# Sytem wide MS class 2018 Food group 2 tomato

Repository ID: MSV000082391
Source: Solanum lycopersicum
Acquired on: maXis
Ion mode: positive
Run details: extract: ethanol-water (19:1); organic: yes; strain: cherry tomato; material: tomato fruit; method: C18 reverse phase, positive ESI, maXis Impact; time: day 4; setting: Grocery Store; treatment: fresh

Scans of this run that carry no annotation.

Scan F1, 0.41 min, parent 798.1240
strong (>30%): 160.0753
medium (5-30%): 622.0280 177.1016 161.0787

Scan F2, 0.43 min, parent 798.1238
strong (>30%): 160.0756
medium (5-30%): 622.0287 177.1016 161.0786

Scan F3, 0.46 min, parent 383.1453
strong (>30%): 160.0754
medium (5-30%): 120.0802 166.0869 161.0785 162.0211 177.1031 131.0513 203.0529 186.0927 203.1206 234.0774 130.0510
weak (<5%): 174.0924

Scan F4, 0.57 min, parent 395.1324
strong (>30%): 393.1357
medium (5-30%): 231.0836 395.1338 160.0781 335.1354 215.0180
weak (<5%): 177.1031

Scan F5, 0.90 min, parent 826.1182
strong (>30%): 622.0284
medium (5-30%): 188.0705 623.0328 205.0979

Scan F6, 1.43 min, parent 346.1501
strong (>30%): 123.0442
medium (5-30%): 165.0538 85.0297 145.0477 124.0447 137.0609 107.0498 127.0382 223.0250 164.0422 97.0258

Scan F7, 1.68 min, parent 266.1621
strong (>30%): 123.0438 222.1133
medium (5-30%): 112.1128 129.1371 84.0815 124.0479
weak (<5%): 223.1151 165.0549 109.0764

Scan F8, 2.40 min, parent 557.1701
strong (>30%): 397.0811 208.0494
medium (5-30%): 415.0883 398.0813 271.0506 280.0679 297.0802 163.0394 253.0390 199.0490 381.1176
weak (<5%): 127.0352 217.0507 378.1090 145.0498 137.0611 235.0311 85.0283

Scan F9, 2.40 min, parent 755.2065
strong (>30%): 397.0806 399.0881
medium (5-30%): 415.0928 398.0838 400.0964 416.0925
weak (<5%): 755.2082

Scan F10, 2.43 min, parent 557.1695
strong (>30%): 397.0816
medium (5-30%): 208.0506 415.0901 398.0835 280.0708 253.0410 271.0468 217.0555 137.0584 127.0369 378.1100 399.0826 199.0436
weak (<5%): 85.0285 145.0325 289.0592 297.0847

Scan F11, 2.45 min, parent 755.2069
strong (>30%): 397.0809 399.0888
medium (5-30%): 415.0890 398.0829 271.0476 381.1138 400.0934
weak (<5%): 755.2012 355.1006

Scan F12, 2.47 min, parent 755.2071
strong (>30%): 397.0820 399.0900
medium (5-30%): 415.0934 398.0852 400.0914 381.1155 355.1053

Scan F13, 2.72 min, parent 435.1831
strong (>30%): 435.1846
medium (5-30%): 275.1476

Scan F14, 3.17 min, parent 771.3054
strong (>30%): 399.1627 303.0495 397.1473
medium (5-30%): 465.1025 400.1658 304.0525 387.1556 398.1564 466.1046 145.0520 401.1732 415.1165

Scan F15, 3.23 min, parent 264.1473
strong (>30%): 250.0618 233.0587 201.0544 205.0653 237.0913 222.0667 98.0602 186.0307 221.0602 234.0653 137.0593 194.0729 251.0670
medium (5-30%): 249.0542 173.0582 177.0685 206.0704 235.0731 147.0442 189.0537 261.0556 239.0713 247.0753 72.0819 238.0944 119.0505 262.0627 223.0722

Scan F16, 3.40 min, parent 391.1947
strong (>30%): 391.1941
medium (5-30%): 229.1404
weak (<5%): 177.0531 389.1389 159.1125

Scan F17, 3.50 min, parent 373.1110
strong (>30%): 371.1679 271.0434
medium (5-30%): 373.1113 260.1136 202.1072 227.0526 145.0494 329.1215
weak (<5%): 219.0178 158.9986 203.0569

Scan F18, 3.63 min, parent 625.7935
strong (>30%): 535.7615 536.2628 623.0321 457.2061
medium (5-30%): 625.7940 536.7654 616.7875 622.0277 457.7088 617.2902 544.7665 624.0339 592.3842 537.2675 145.0500 617.7923 545.2679 458.2101
weak (<5%): 610.3959 541.0104

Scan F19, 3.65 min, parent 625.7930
strong (>30%): 623.0325 622.0280
medium (5-30%): 535.7628 624.0364 536.2631 540.0073 457.2080 541.0096 457.7076
weak (<5%): 625.7928 536.7621 477.9890 617.2898

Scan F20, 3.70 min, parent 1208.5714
strong (>30%): 1208.5685 1046.5190 1047.5219
medium (5-30%): 303.0516 1028.5107 1048.5193 136.0765 1029.5111 1190.5508
weak (<5%): 163.0608 298.1261 138.0899 1030.5073 1191.5673 304.0565 410.3035

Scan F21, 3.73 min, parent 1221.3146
strong (>30%): 303.0500
medium (5-30%): 465.1031 304.0533

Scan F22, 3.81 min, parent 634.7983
strong (>30%): 535.7610 536.2631 457.2065
medium (5-30%): 625.7918 457.7073 536.7643 616.7893 626.2938 617.2899 544.7658 592.3846 145.0492 610.3964 458.2107 537.2679 617.7875 626.7957 430.3306 545.2681
weak (<5%): 161.1310

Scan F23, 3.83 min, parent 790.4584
strong (>30%): 772.4481 592.3839 754.4388 773.4507
medium (5-30%): 593.3875 755.4421 255.2109 435.2737 774.4567 610.3962 594.3909 756.4429
weak (<5%): 163.0399 436.2799

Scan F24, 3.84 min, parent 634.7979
strong (>30%): 535.7604 536.2623 457.2053
medium (5-30%): 616.7869 457.7075 536.7636 177.0546 625.7926 617.2907 626.2938 544.7679 145.0475 344.1509 458.2104 633.1458 127.0400 161.1339 592.3806 537.2689 545.2704 617.7949 610.3927
weak (<5%): 255.2103 534.7559 626.7958 556.7625 442.2018

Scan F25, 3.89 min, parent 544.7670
strong (>30%): 535.7615 536.2615 457.2058
medium (5-30%): 457.7068 536.7629 448.3418 430.3326 255.2124 163.0385 161.1331 526.7546 544.7624 145.0491 527.2509 147.1158 273.2180 449.3448 97.0279 458.2065
weak (<5%): 127.0380 156.1019 435.2722

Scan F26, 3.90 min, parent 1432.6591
strong (>30%): 1432.6610 1430.6447
medium (5-30%): 1372.6455
weak (<5%): 1373.6409 287.0551 1370.6274 1373.5790 1090.5392 1048.5255 163.0553 1108.5509 976.5074 1374.6237 1091.5447 273.2238

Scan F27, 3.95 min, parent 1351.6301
strong (>30%): 1270.6075 1271.6127
medium (5-30%): 1272.6124 1210.5856 1211.5919 1273.6182 1268.5919
weak (<5%): 1269.5929 1090.5464

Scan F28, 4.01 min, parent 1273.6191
strong (>30%): 1270.6096 1271.6129
medium (5-30%): 1210.5885 1211.5918 1273.6189 1212.5940 1030.5247 1090.5447

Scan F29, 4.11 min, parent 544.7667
strong (>30%): 535.7614 457.2065 536.2635
medium (5-30%): 457.7080 536.7651 430.3304 458.2094 255.2125 527.7645 161.1312 544.7676 448.3444 145.0501 537.2677
weak (<5%): 528.2601 512.2407 527.2556

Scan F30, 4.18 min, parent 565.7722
strong (>30%): 535.7611 536.2634 457.2056 526.7555 565.7715
medium (5-30%): 527.2565 457.7084 536.7647 527.7605 512.2426 556.7662 512.7452 557.2669 458.2083
weak (<5%): 161.1326 490.3531 121.0648

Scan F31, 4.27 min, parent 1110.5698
strong (>30%): 1092.5593 1032.5385 1093.5630 1033.5420 636.4115
medium (5-30%): 1094.5674 576.3901 637.4156 1034.5471 474.3582 577.3940 1095.5675
weak (<5%): 273.2212 414.3382 163.0603

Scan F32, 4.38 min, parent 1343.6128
strong (>30%): 417.3372 415.3216 413.3061 273.2212 579.3901
medium (5-30%): 399.3269 418.3407 416.3251 577.3746 414.3083 295.1028 575.3575 325.1135 549.3792 711.4315 163.0605 580.3945 381.3156 145.0490 597.4009 741.4396 400.3302 255.2098 435.2742 578.3799 259.0817
weak (<5%): 274.2244 576.3627

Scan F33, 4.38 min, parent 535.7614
strong (>30%): 457.2064 527.7640 457.7077 528.2634
medium (5-30%): 161.1324 526.7557 458.2093 140.1062 255.2108 528.7661 527.2568 414.3383 512.7619 273.2194
weak (<5%): 145.0499 432.3485 147.1170

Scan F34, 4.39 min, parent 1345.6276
strong (>30%): 415.3213
medium (5-30%): 416.3248 577.3743 417.3340 295.1029 578.3771
weak (<5%): 163.0598

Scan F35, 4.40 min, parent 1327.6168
strong (>30%): 415.3214 417.3365 416.3247
medium (5-30%): 579.3892 577.3742 295.1022 418.3407 163.0597 325.1134 399.3262 709.4172 397.3113 145.0494 580.3943 578.3780 181.1229
weak (<5%): 259.0801

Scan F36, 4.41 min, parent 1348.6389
strong (>30%): 415.3215 416.3248
medium (5-30%): 577.3751 417.3336 401.3427 295.1026 578.3779 163.0603
weak (<5%): 419.3513

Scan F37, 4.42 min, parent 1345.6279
strong (>30%): 415.3215
medium (5-30%): 416.3248 577.3740 417.3354 295.1029 401.3409 163.0599 273.2208
weak (<5%): 325.1129 578.3802 579.3891

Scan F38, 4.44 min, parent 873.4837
strong (>30%): 579.3889 580.3936
medium (5-30%): 577.3743 417.3360 215.1785 578.3755 399.3268 561.3815 169.1225 581.3937
weak (<5%): 411.2917 381.3146 125.0961 145.0500

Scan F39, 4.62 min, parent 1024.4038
strong (>30%): 136.0764 240.1007 129.0666 120.0793 163.0397 212.1044
medium (5-30%): 375.1657 145.0492 325.0950 241.0983 279.0959 472.1786

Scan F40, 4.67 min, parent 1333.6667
strong (>30%): 385.3455 419.3506 403.3573
medium (5-30%): 386.3508 417.3357 295.1034 163.0595 547.3954 325.1122 401.3422 418.3404 420.3567 517.3879 145.0508 133.0498 579.3878 296.1045 383.3363 259.0840 404.3595 241.0708 399.3206 415.3265
weak (<5%): 402.3426 580.3896 367.3347 277.0927 548.4043

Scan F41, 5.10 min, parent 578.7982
strong (>30%): 527.7640 528.2625 457.2074
medium (5-30%): 528.7646 457.7050 273.2190 578.7964 255.2098 458.2065 519.2557 576.4017 161.1330 519.7560 149.0937 513.2490 569.7920 518.7656 274.2220 131.0868 529.2723 417.3349 520.2648
weak (<5%): 256.2158 133.1007

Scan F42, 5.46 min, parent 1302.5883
strong (>30%): 1302.5913

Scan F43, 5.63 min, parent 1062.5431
strong (>30%): 444.3491 273.2212
medium (5-30%): 445.3473 274.2240 606.3998 255.2126 607.4120 435.2737 295.0976

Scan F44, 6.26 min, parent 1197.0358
strong (>30%): 116.0698 1093.2341 1093.4810 1092.9858 1093.7346 1093.9888
medium (5-30%): 136.0755 86.0956 1092.7356 1094.2355 143.1173 229.1529 187.1439 437.1948 1064.7144 1094.4840 1064.4684 1064.2172 244.0909 1089.2281 1088.7433 171.1136 1057.4696 1064.9678 1059.9703 1029.4454 1057.7157 1065.2260

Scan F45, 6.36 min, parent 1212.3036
strong (>30%): 335.2587
medium (5-30%): 476.2793 336.2600 477.2780

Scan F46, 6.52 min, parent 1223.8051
strong (>30%): 337.2736
medium (5-30%): 338.2770 522.2823
weak (<5%): 350.2691

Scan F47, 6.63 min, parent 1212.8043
strong (>30%): 337.2740
medium (5-30%): 338.2777 478.2923 479.2961

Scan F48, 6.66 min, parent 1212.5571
strong (>30%): 337.2744
medium (5-30%): 338.2775 478.2928 479.2967

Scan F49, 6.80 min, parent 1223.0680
strong (>30%): 520.3401 184.0734
medium (5-30%): 521.3437 104.1062 502.3279 116.0714
weak (<5%): 522.3490

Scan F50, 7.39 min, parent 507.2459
strong (>30%): 507.2466 170.9789
medium (5-30%): 461.2046 227.0058 124.9374 505.3166 325.2123
weak (<5%): 479.2206 462.2008 142.9484 198.9749 188.9934 245.0133 326.2172

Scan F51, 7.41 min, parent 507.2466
strong (>30%): 507.2464 170.9792
medium (5-30%): 124.9376 461.2051 505.3151 227.0044 325.2120
weak (<5%): 479.2170 142.9481 198.9788
